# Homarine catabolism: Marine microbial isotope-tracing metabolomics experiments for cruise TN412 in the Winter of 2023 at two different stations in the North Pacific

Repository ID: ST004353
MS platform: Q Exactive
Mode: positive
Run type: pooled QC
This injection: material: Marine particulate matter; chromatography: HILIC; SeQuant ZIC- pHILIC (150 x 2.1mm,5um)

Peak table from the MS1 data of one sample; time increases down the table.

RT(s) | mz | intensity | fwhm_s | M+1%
1484 | 478.795 | 3.8e4 | 5 | -
1484 | 86.909 | 3.0e4 | 16 | -
1484 | 524.821 | 2.7e4 | 5 | -
1484 | 500.870 | 2.6e4 | 6 | -
1485 | 143.040 | 1.6e5 | 19 | -
1485 | 228.910 | 1.6e5 | 9 | -
1485 | 328.866 | 1.0e5 | 8 | -
1485 | 84.912 | 7.0e4 | 13 | -
1485 | 558.831 | 6.5e4 | 6 | -
1485 | 218.896 | 6.4e4 | 8 | -
1485 | 412.823 | 6.4e4 | 6 | -
1485 | 105.045 | 5.9e4 | 13 | -
1485 | 580.814 | 5.7e4 | 4 | -
1485 | 664.795 | 5.4e4 | 4 | -
1485 | 97.008 | 5.0e4 | 20 | -
1485 | 434.830 | 3.8e4 | 5 | -
1485 | 123.067 | 3.7e4 | 18 | -
1485 | 222.917 | 3.6e4 | 7 | -
1485 | 602.795 | 2.4e4 | 4 | -
1486 | 372.830 | 1.0e5 | 6 | -
1486 | 139.018 | 1.0e5 | 20 | -
1486 | 350.848 | 9.1e4 | 6 | -
1486 | 268.864 | 7.9e4 | 8 | -
1486 | 412.848 | 5.4e4 | 7 | -
1486 | 574.805 | 5.2e4 | 10 | -
1486 | 596.787 | 4.5e4 | 5 | -
1486 | 71.050 | 2.3e4 | 9 | -
1486 | 126.092 | 2.3e4 | 9 | -
1487 | 123.041 | 1.1e5 | 21 | -
1487 | 100.025 | 5.5e4 | 18 | -
1487 | 196.938 | 4.2e4 | 8 | -
1487 | 450.804 | 4.0e4 | 4 | -
1487 | 512.805 | 3.8e4 | 5 | -
1487 | 284.876 | 3.6e4 | 6 | -
1488 | 156.946 | 5.8e4 | 12 | -
1488 | 428.822 | 5.4e4 | 8 | -
1488 | 324.831 | 4.5e4 | 6 | -
1488 | 612.761 | 4.2e4 | 5 | -
1488 | 308.856 | 3.5e4 | 6 | -
1489 | 322.832 | 1.7e5 | 8 | -
1489 | 388.804 | 5.5e4 | 7 | -
1489 | 628.735 | 4.2e4 | 9 | -
1489 | 306.884 | 3.7e4 | 8 | -
1489 | 96.024 | 3.5e4 | 13 | -
1490 | 118.087 | 1.4e5 | 12 | -
1490 | 244.884 | 1.0e5 | 9 | -
1490 | 344.840 | 1.0e5 | 11 | -
1490 | 202.892 | 9.0e4 | 10 | -
1490 | 366.822 | 6.8e4 | 8 | -
1490 | 644.708 | 5.6e4 | 9 | -
1490 | 404.778 | 5.5e4 | 7 | -
1490 | 528.779 | 4.1e4 | 8 | -
1490 | 466.779 | 3.9e4 | 8 | -
1490 | 712.717 | 3.6e4 | 6 | -
1490 | 82.014 | 3.4e4 | 17 | -
1490 | 812.672 | 2.6e4 | 4 | -
1490 | 300.841 | 2.4e4 | 8 | -
1491 | 338.806 | 1.3e5 | 10 | -
1491 | 382.796 | 9.0e4 | 9 | -
1491 | 444.797 | 8.3e4 | 9 | -
1491 | 178.903 | 8.1e4 | 11 | -
1491 | 234.870 | 6.0e4 | 11 | -
1491 | 590.779 | 5.5e4 | 9 | -
1491 | 340.804 | 5.4e4 | 9 | -
1491 | 420.752 | 5.2e4 | 9 | -
1491 | 744.664 | 5.1e4 | 8 | -
1491 | 116.002 | 5.0e4 | 18 | -
1491 | 164.898 | 4.6e4 | 12 | -
1491 | 482.752 | 3.7e4 | 9 | -
1491 | 238.891 | 3.4e4 | 12 | -
1491 | 728.691 | 3.3e4 | 5 | -
1491 | 94.046 | 3.0e4 | 11 | -
1491 | 506.797 | 2.9e4 | 10 | -
1491 | 324.857 | 2.5e4 | 11 | -
1492 | 218.866 | 1.3e5 | 9 | -
1492 | 243.981 | 9.8e4 | 9 | -
1492 | 608.751 | 3.7e4 | 9 | -
1492 | 316.815 | 3.2e4 | 8 | -
1492 | 103.051 | 2.5e4 | 22 | -
1493 | 102.013 | 7.4e4 | 22 | -
1493 | 422.814 | 4.7e4 | 9 | -
1493 | 552.739 | 2.9e4 | 9 | -
1493 | 137.980 | 2.9e4 | 11 | -
1493 | 384.794 | 2.9e4 | 9 | -
1493 | 102.128 | 2.4e4 | 18 | -
1493 | 302.810 | 2.3e4 | 9 | -
1494 | 362.812 | 6.0e4 | 9 | -
1494 | 624.725 | 5.8e4 | 7 | -
1494 | 544.752 | 5.5e4 | 10 | -
1494 | 400.768 | 5.5e4 | 8 | -
1494 | 140.918 | 5.4e4 | 10 | -
1494 | 561.726 | 3.0e4 | 5 | -
1494 | 438.724 | 2.7e4 | 5 | -
1494 | 318.784 | 2.4e4 | 5 | -
1495 | 194.877 | 1.9e5 | 8 | -
1495 | 622.727 | 1.3e5 | 8 | -
1495 | 438.789 | 1.3e5 | 5 | -
1495 | 378.786 | 1.2e5 | 5 | -
1495 | 460.770 | 1.2e5 | 8 | -
1495 | 398.770 | 1.1e5 | 8 | -
1495 | 322.858 | 1.0e5 | 9 | -
1495 | 660.683 | 8.1e4 | 5 | 44
1495 | 262.856 | 6.9e4 | 9 | -
1495 | 606.753 | 6.7e4 | 9 | -
1495 | 340.830 | 6.6e4 | 7 | -
1495 | 194.085 | 5.5e4 | 22 | -
1495 | 478.743 | 4.7e4 | 5 | -
1495 | 198.923 | 4.7e4 | 9 | -
1495 | 332.789 | 4.6e4 | 7 | -
1495 | 266.025 | 3.9e4 | 9 | -
1495 | 446.794 | 3.0e4 | 9 | -
1495 | 288.944 | 2.6e4 | 10 | -
1495 | 79.990 | 2.5e4 | 9 | -
1496 | 180.872 | 2.2e5 | 7 | -
1496 | 338.832 | 2.0e5 | 5 | -
1496 | 120.024 | 2.0e5 | 14 | -
1496 | 360.814 | 1.9e5 | 9 | -
1496 | 354.780 | 1.6e5 | 8 | -
1496 | 476.744 | 1.3e5 | 5 | -
1496 | 234.840 | 1.2e5 | 7 | -
1496 | 370.754 | 8.8e4 | 5 | -
1496 | 250.843 | 8.2e4 | 8 | -
1496 | 522.771 | 8.0e4 | 8 | -
1496 | 238.876 | 7.2e4 | 7 | -
1496 | 254.865 | 7.0e4 | 8 | -
1496 | 436.726 | 5.6e4 | 7 | -
1496 | 356.778 | 4.9e4 | 8 | -
1496 | 676.656 | 4.7e4 | 5 | -
1496 | 562.725 | 4.4e4 | 5 | -
1496 | 452.700 | 3.9e4 | 4 | -
1496 | 738.656 | 3.9e4 | 4 | -
1496 | 288.007 | 3.5e4 | 7 | -
1496 | 498.726 | 3.3e4 | 8 | -
1496 | 209.069 | 3.2e4 | 8 | -
1496 | 782.620 | 3.2e4 | 7 | -
1496 | 540.744 | 3.0e4 | 5 | -
1496 | 722.683 | 2.9e4 | 7 | -
1496 | 111.067 | 2.7e4 | 16 | -
1496 | 316.786 | 2.2e5 | 5 | -
1496 | 278.830 | 1.4e5 | 7 | -
1496 | 638.701 | 1.1e5 | 5 | -
1496 | 538.745 | 9.3e4 | 5 | -
1496 | 560.727 | 8.3e4 | 7 | -
1496 | 414.744 | 7.9e4 | 5 | -
1496 | 172.919 | 7.8e4 | 9 | -
1496 | 98.926 | 7.5e4 | 8 | -
1496 | 576.700 | 5.6e4 | 5 | -
1496 | 640.699 | 5.5e4 | 5 | -
1496 | 578.699 | 5.2e4 | 4 | -
1496 | 462.768 | 4.9e4 | 7 | -
1496 | 760.638 | 4.8e4 | 5 | 40
1496 | 440.786 | 4.8e4 | 7 | -
1496 | 678.655 | 4.3e4 | 5 | -
1496 | 372.752 | 3.8e4 | 5 | -
1496 | 336.811 | 3.2e4 | 7 | -
1496 | 228.886 | 2.9e4 | 5 | -
1496 | 822.639 | 2.7e4 | 5 | -
1496 | 529.726 | 2.5e4 | 5 | -
1496 | 740.655 | 2.4e4 | 4 | -
